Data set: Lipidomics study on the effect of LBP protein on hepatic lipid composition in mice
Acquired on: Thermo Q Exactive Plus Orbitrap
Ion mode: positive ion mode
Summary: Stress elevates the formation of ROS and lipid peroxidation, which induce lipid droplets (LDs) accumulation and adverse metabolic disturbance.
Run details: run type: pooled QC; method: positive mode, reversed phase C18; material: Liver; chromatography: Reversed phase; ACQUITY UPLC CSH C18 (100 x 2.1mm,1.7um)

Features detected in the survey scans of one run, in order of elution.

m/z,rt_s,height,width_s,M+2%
869.6666,909,1.3e6,15,-
1467.0022,909,1.3e6,11,-
767.6201,909,9.2e5,23,-
622.6535,909,8.2e5,5,-
612.1860,909,4.4e5,95,-
1082.3194,910,7.5e6,7,74
1081.3129,910,4.8e6,7,-
724.6484,910,4.0e6,5,18
263.5716,910,2.7e6,5,-
264.0711,910,2.5e6,5,-
263.8216,910,2.5e6,5,-
1096.3271,910,1.7e6,8,77
1055.1714,910,1.7e6,5,-
264.3210,910,1.6e6,5,-
729.6039,910,1.4e6,7,-
263.8306,910,1.2e6,4,-
299.0627,910,1.2e6,5,-
1095.3301,910,1.2e6,7,-
264.0802,910,1.1e6,4,-
268.9799,910,1.0e6,5,-
359.0295,910,8.6e5,5,-
1039.2764,910,7.5e5,5,-
344.9775,910,7.3e5,5,-
1111.3638,910,6.2e5,5,-
1591.4466,910,6.2e5,5,-
1541.9454,910,5.4e5,7,-
1110.3640,910,5.4e5,5,-
848.7524,911,3.4e6,5,-
870.7332,911,2.8e6,5,35
830.7396,911,1.0e6,5,-
755.6195,911,8.5e5,8,-
888.7125,911,7.5e5,16,-
949.8727,911,6.3e5,5,-
1000.8045,913,7.4e6,7,-
993.7052,913,3.5e6,7,-
750.6639,913,3.3e6,7,-
819.5992,913,2.8e6,7,17
1057.8749,913,9.4e5,4,-
778.6944,913,7.9e5,11,-
874.7314,913,4.7e5,6,-
998.7917,914,7.3e6,6,-
664.6638,914,4.3e6,6,-
1003.7472,914,3.3e6,6,-
646.6530,914,1.4e6,6,-
1019.7222,914,7.7e5,8,-
1028.8347,914,6.5e5,6,-
888.7686,915,5.1e6,17,-
893.7257,915,3.1e6,13,-
970.7603,915,2.2e6,8,-
630.6218,915,1.5e6,5,-
895.6821,915,1.2e6,19,-
975.7161,915,1.1e6,7,-
958.8511,915,6.8e5,15,-
971.7140,917,2.6e6,7,-
839.6997,917,1.6e6,22,-
920.7449,917,8.9e5,5,-
1021.7297,917,6.7e5,6,-
997.7798,917,4.5e5,7,-
1542.0364,917,4.5e5,6,-
604.6060,918,2.9e6,7,-
897.7553,918,2.6e6,11,18
1016.7749,918,2.2e6,5,28
845.6664,918,1.5e6,9,16
522.5635,918,1.1e6,5,-
722.6701,918,8.8e5,5,-
1419.9351,918,7.0e5,9,45
659.5978,918,5.7e5,7,-
663.6322,918,5.2e5,5,-
1414.9818,920,2.3e6,9,41
1495.9657,920,1.9e6,8,-
921.6977,920,1.9e6,12,24
886.7510,920,1.1e6,9,-
871.6814,920,1.0e6,9,-
1397.9541,920,6.1e5,9,-
1491.0122,921,6.1e6,8,48
623.5069,921,2.1e6,9,-
980.7646,921,1.5e6,12,-
670.6383,921,1.3e6,6,-
882.7793,921,8.0e5,10,-
611.6006,921,7.8e5,5,-
547.4746,921,5.9e5,10,-
964.7388,921,4.5e5,5,-
573.4903,922,1.2e7,6,-
1423.9698,922,9.2e6,6,45
1445.9506,922,8.7e6,5,40
1000.8023,922,8.0e6,6,17
788.6799,922,6.5e6,9,-
369.3531,922,5.4e6,6,-
866.7797,922,1.9e6,9,-
1026.8206,922,1.7e6,5,-
637.6163,922,1.4e6,8,-
1056.8714,922,1.4e6,8,35
942.8105,922,1.4e6,13,-
1042.8552,922,1.3e6,8,-
249.1860,922,1.0e6,6,-
680.6014,922,9.8e5,5,-
857.7634,922,9.6e5,12,-
339.2908,922,8.6e5,11,-
635.5462,922,7.8e5,36,-
654.6429,922,6.4e5,9,-
1025.8050,922,5.0e5,8,-
892.7992,923,1.1e7,9,19
998.7911,923,8.7e6,6,-
940.7434,923,7.3e6,6,-
914.7838,923,3.8e6,20,-
696.6538,923,2.6e6,6,-
758.5725,923,2.4e6,10,-
782.5732,923,1.7e6,11,29
760.5875,923,1.5e6,10,-
806.5725,923,1.4e6,15,28
786.6040,923,9.6e5,16,-
858.7630,923,8.7e5,12,-
810.6045,923,8.0e5,17,-
976.8921,923,5.3e5,12,-
768.5570,923,5.0e5,6,-
780.5571,923,5.0e5,11,-
578.5246,923,4.6e5,25,-
908.7952,925,9.8e6,10,22
882.7366,925,9.5e6,6,35
864.7114,925,6.5e6,15,-
918.8143,925,5.7e6,10,-
826.6955,925,1.1e6,10,-
906.7814,925,1.0e6,12,-
852.7113,925,1.0e6,14,-
986.8259,925,9.0e5,9,-
708.6541,925,8.5e5,5,-
946.8434,925,8.3e5,12,-
787.6722,925,6.9e5,11,-
952.8219,925,6.1e5,12,-
875.7753,925,5.9e5,8,-
1050.8517,925,5.0e5,13,-
814.6955,926,1.2e7,14,-
1496.0431,926,5.8e6,12,15
366.7471,926,2.2e6,7,-
617.5172,926,2.1e6,10,-
366.9979,926,1.9e6,7,-
337.2749,926,1.4e6,10,-
1487.9372,926,1.2e6,10,58
1551.1040,926,1.0e6,7,-
1468.2319,926,1.0e6,6,-
366.7620,926,9.5e5,7,-
879.8244,926,8.7e5,46,-
362.4910,926,7.4e5,7,-
362.7419,926,6.1e5,6,-
833.4769,926,6.0e5,8,-
1571.0606,926,4.3e5,7,-
934.8098,927,3.3e6,11,66
1012.8396,927,1.7e6,10,31
936.7625,927,1.5e6,14,-
712.6488,927,1.5e6,8,-
1537.0903,927,8.9e5,6,-
367.0128,927,8.8e5,7,-
851.4856,927,8.8e5,6,-
748.7209,927,6.5e5,5,-
734.6688,927,4.6e5,11,-
738.6641,928,1.2e7,7,15
912.7678,928,5.3e6,5,-
1020.8050,928,5.2e6,6,30
776.6795,928,2.4e6,7,-
1062.8543,928,1.5e6,5,-
1076.8711,928,1.2e6,5,-
981.7765,928,9.6e5,5,-
666.6791,928,7.6e5,7,-
850.5024,928,6.7e5,8,-
808.7435,928,6.7e5,6,-
248.1898,928,6.6e5,5,-
761.5925,928,5.7e5,14,-
928.7426,928,5.6e5,10,-
692.6006,928,4.3e5,5,-
966.8140,929,2.9e6,7,-
636.6684,929,1.8e6,5,-
965.8002,929,1.8e6,7,-
1019.7897,929,1.8e6,9,-
774.7362,929,1.5e6,7,-
1022.8794,929,1.5e6,5,-
1008.8630,929,1.4e6,5,-
1026.8561,929,1.4e6,8,40
858.7209,929,1.1e6,7,-
666.5855,929,6.2e5,5,-
822.7580,929,5.9e5,6,-
975.8826,929,5.8e5,8,-
998.7337,929,5.7e5,7,-
338.3429,929,5.7e5,45,-
229.1444,929,4.8e5,43,-
796.7424,929,4.3e5,11,-
878.7271,931,4.7e6,6,-
808.7051,931,2.6e6,6,-
964.7960,931,1.8e6,7,-
722.6692,931,1.4e6,6,-
834.7592,931,1.3e6,7,-
907.7801,931,6.8e5,12,-
954.7585,931,5.1e5,7,-
251.2016,931,4.9e5,190,-
961.8682,931,4.8e5,10,-
235.9368,931,4.8e5,7,-
1475.9984,932,7.9e6,7,51
1517.0269,932,2.9e6,8,-
914.7268,932,2.5e6,6,-
798.6796,932,2.4e6,5,-
904.7430,932,2.3e6,19,-
769.6347,932,9.9e5,6,-
860.7758,932,8.0e5,19,-
820.7343,932,7.4e5,13,-
625.5221,933,1.0e7,8,12
1497.9786,933,7.5e6,7,55
678.6790,933,2.7e6,6,-
852.8041,933,2.7e6,46,-
834.7204,933,2.4e6,7,-
848.7739,933,1.6e6,10,-
660.6683,933,1.0e6,7,-
1521.9743,933,8.5e5,8,-
1519.9534,933,4.3e5,7,-
966.7587,934,1.1e7,6,-
876.8047,934,4.8e6,5,-
874.7905,934,4.4e6,5,-
1018.7901,934,1.8e6,8,-
800.7519,934,1.7e6,5,-
824.7739,934,1.6e6,46,-
934.7537,934,1.5e6,6,-
910.7495,934,1.3e6,8,-
902.8197,934,1.2e6,7,-
851.7926,934,1.2e6,5,-
647.5060,934,1.2e6,11,-
873.7748,934,6.3e5,10,-
293.2121,934,4.9e5,96,-
216.6784,934,4.4e5,25,-
1156.3407,935,7.1e6,5,100
1155.3308,935,4.5e6,5,-
533.5286,935,3.6e6,6,-
884.7354,935,2.5e6,7,-
282.3257,935,2.4e6,5,-
282.5753,935,2.4e6,5,-
282.0758,935,2.2e6,5,-
1171.3465,935,1.7e6,5,41
282.8253,935,1.7e6,5,-
1170.3472,935,1.4e6,5,-
299.0626,935,1.2e6,5,-
282.0855,935,1.2e6,5,-
282.3357,935,1.2e6,5,-
268.9793,935,1.2e6,5,-
1169.3483,935,1.1e6,5,-
282.5852,935,1.1e6,5,-
359.0299,935,9.7e5,5,-
263.2380,935,8.1e5,99,-
225.0436,935,8.1e5,5,-
1457.0186,935,7.5e5,6,-
971.7147,935,5.4e5,5,-
537.1686,935,4.8e5,156,-
895.8147,935,4.7e5,13,-
921.6973,936,1.7e6,6,-
802.6948,936,1.7e6,15,-
587.5059,936,6.0e5,5,-
819.6508,936,5.7e5,7,-
887.6564,936,5.2e5,14,-
1543.0448,936,4.9e5,6,-
895.6835,938,2.0e6,6,-
913.6712,938,1.2e6,14,-
1502.0080,938,8.3e5,14,-
1523.9927,938,8.2e5,14,-
932.7712,938,7.0e5,11,-
897.6977,939,8.5e6,12,-
1000.8063,939,4.1e6,5,-
821.6665,939,3.5e6,8,17
947.7135,939,3.2e6,12,-
1519.0385,939,1.8e6,17,60
618.6213,939,9.7e5,5,-
355.2856,939,5.5e5,95,-
954.7582,940,1.8e6,5,-
795.6512,940,1.6e6,12,-
1000.7493,940,9.8e5,4,-
980.7722,940,6.0e5,6,-
960.8107,940,4.6e5,25,-
996.8021,941,9.9e6,6,-
973.7296,941,7.2e6,6,26
871.6830,941,3.3e6,13,-
845.6679,941,1.8e6,9,-
1052.8697,941,1.4e6,7,-
989.7035,941,1.2e6,4,-
883.7529,941,1.1e6,8,-
897.7545,941,9.4e5,13,-
887.7960,941,8.4e5,18,-
242.1898,941,7.9e5,7,-
1399.9689,941,6.7e5,8,-
242.4407,941,5.6e5,6,-
242.1972,941,4.7e5,5,-
1024.8302,941,4.6e5,6,-
847.6818,942,6.0e6,7,-
864.7681,942,4.8e6,13,-
1416.9943,942,2.2e6,9,35
828.7111,942,1.8e6,29,-
623.5061,942,1.5e6,7,-
944.8272,942,1.4e6,9,-
1038.8544,942,1.3e6,6,-
863.6559,942,9.8e5,6,-
926.7224,942,6.3e5,15,-
1421.9500,942,4.8e5,6,-
957.7744,942,4.2e5,7,-
854.7263,943,4.4e6,10,-
960.8625,943,3.4e6,6,16
1447.9634,943,2.9e6,6,-
974.8780,943,2.6e6,7,30
860.7363,943,2.4e6,9,-
873.7629,943,1.2e6,3,-
911.7128,943,6.4e5,6,-
910.7906,943,6.2e5,13,-
271.2276,943,5.3e5,38,-
916.7994,945,1.0e7,9,76
573.4898,945,4.4e6,10,-
1425.9841,945,3.7e6,9,48
752.6792,945,2.7e6,6,-
301.5487,945,1.3e6,14,-
1026.8549,945,1.3e6,8,-
547.4739,945,9.6e5,8,-
536.1679,945,9.5e5,209,-
780.7039,945,9.2e5,6,-
825.7771,945,8.7e5,35,-
986.8795,945,7.3e5,9,-
884.7738,945,6.6e5,8,-
253.2172,945,5.7e5,75,-
311.2228,945,4.2e5,97,-
1000.8067,946,9.5e6,5,-
962.8211,946,4.8e6,7,-
976.8360,946,4.6e6,7,-
972.7922,946,3.8e6,8,-
575.5060,946,2.9e6,10,-
223.1819,946,1.8e6,7,-
1012.8384,946,1.3e6,7,-
223.4329,946,1.3e6,8,-
223.1887,946,1.2e6,9,-
223.4395,946,8.5e5,7,-
235.6859,946,8.1e5,3,-
267.1966,946,5.9e5,100,-
235.9370,946,5.3e5,7,-
778.6946,947,2.9e6,8,-
369.3528,947,2.7e6,13,-
940.6915,947,1.4e6,19,-
367.2512,947,1.1e6,9,-
210.9347,947,5.9e5,11,-
1473.9789,948,9.3e6,8,46
988.8375,948,8.8e6,8,-
1002.8558,948,8.2e6,8,-
1020.8063,948,4.6e6,5,-
229.6857,948,4.2e6,8,-
229.9364,948,2.8e6,8,-
229.6930,948,2.5e6,9,-
925.8045,948,2.0e6,11,-
229.9437,948,1.7e6,8,-
966.7598,948,1.6e6,5,-
617.5171,948,1.1e6,13,-
714.6059,948,1.0e6,8,-
959.7860,948,9.2e5,14,-
367.5025,948,8.9e5,8,-
886.7516,949,1.1e7,6,-
804.7104,949,4.9e6,8,17
912.7632,949,3.6e6,8,-
597.4905,949,9.0e5,6,-
217.1080,949,6.0e5,59,-
938.8227,951,9.0e6,10,-
1028.8689,951,7.5e6,6,35
880.7432,951,6.5e6,10,-
627.5375,951,5.3e6,8,-
634.5436,951,1.7e6,35,-
236.4478,951,1.5e6,9,-
970.8467,951,1.4e6,5,-
934.7829,951,1.3e6,6,-
228.1059,951,6.1e5,21,-
210.1344,951,6.0e5,8,-
973.8061,952,1.2e7,9,-
1014.8532,952,7.1e6,7,31
1478.0155,952,5.4e6,9,42
269.2273,952,4.9e6,8,-
236.1895,952,3.6e6,7,-
930.7580,952,2.8e6,6,-
236.4404,952,2.6e6,7,-
942.8101,952,2.1e6,19,-
236.1971,952,2.1e6,8,-
965.7041,952,1.9e6,11,-
955.8433,952,7.9e5,13,-
949.7292,953,7.2e6,11,-
625.5219,953,2.9e6,9,-
1499.9945,953,2.4e6,8,46
1230.3565,954,7.3e6,5,97
956.7753,954,3.2e6,7,-
1245.3660,954,1.8e6,5,-
1274.4167,954,1.6e6,3,-
1052.8682,955,4.3e6,4,-
1229.3500,955,3.9e6,5,-
1038.8525,955,3.9e6,4,-
863.6952,955,3.7e6,5,-
242.1896,955,3.6e6,4,-
938.7797,955,2.8e6,10,-
242.4406,955,2.3e6,4,-
999.7461,955,2.3e6,4,-
1521.0568,955,2.0e6,7,-
989.7028,955,1.9e6,4,-
1022.8155,955,1.7e6,15,-
899.7801,955,1.5e6,17,-
242.4481,955,1.3e6,4,-
632.6367,956,2.1e6,4,-
982.7891,956,9.2e5,6,-
